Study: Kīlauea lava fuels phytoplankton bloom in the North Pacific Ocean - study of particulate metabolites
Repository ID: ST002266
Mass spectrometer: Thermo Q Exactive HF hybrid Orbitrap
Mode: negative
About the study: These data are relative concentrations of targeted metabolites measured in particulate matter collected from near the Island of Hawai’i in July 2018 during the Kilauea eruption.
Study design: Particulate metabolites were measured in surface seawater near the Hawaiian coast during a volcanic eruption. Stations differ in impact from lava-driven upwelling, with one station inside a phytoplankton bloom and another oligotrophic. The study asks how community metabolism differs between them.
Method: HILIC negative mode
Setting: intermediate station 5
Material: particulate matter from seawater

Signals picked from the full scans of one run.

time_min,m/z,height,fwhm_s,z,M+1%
1.63,241.1809,1.3e6,6,1,15
1.63,188.0514,3.5e5,6,-,-
1.65,185.1542,5.3e5,5,-,-
1.67,401.0883,6.4e5,6,1,23
1.70,171.1384,1.5e6,6,1,11
1.70,186.1542,5.3e5,5,-,-
1.71,61.0006,6.7e5,221,-,-
1.71,243.1966,3.8e5,7,-,-
1.74,61.9871,3.3e6,11,-,-
1.76,157.1226,2.8e6,6,1,10
1.76,172.1384,1.1e6,5,1,10
1.76,173.1177,5.1e5,6,-,-
1.76,61.1146,3.8e5,5,-,-
1.77,106.0400,2.1e6,4,-,-
1.77,83.0239,6.7e5,4,-,-
1.77,109.0396,3.5e5,5,-,-
1.84,60.9830,5.5e5,35,-,-
1.86,143.1069,1.4e6,6,1,11
1.87,277.9099,5.0e5,6,-,-
1.89,61.9871,3.3e6,14,-,-
1.89,276.9110,3.8e5,7,-,-
2.00,129.0911,8.0e5,5,-,-
2.03,207.0119,6.0e5,6,-,-
2.03,242.1762,4.1e5,6,-,-
2.04,60.9831,6.2e5,11,-,-
2.04,112.9845,4.4e5,5,-,-
2.11,60.8695,3.5e5,20,-,-
2.12,383.0964,1.1e6,7,1,17
2.12,61.1147,3.8e5,6,-,-
2.15,61.9871,2.9e6,9,-,-
2.17,199.0066,6.0e5,5,-,-
2.17,61.0013,4.6e5,18,-,-
2.19,138.0187,4.7e5,7,-,-
2.20,106.0400,4.8e5,5,-,-
2.20,180.0330,4.5e5,5,-,-
2.23,115.0754,3.0e6,6,1,7
2.25,91.0209,9.3e6,5,1,2
2.25,74.9896,1.5e6,5,-,-
2.25,93.0002,4.8e5,4,-,-
2.25,92.0205,4.5e5,5,-,-
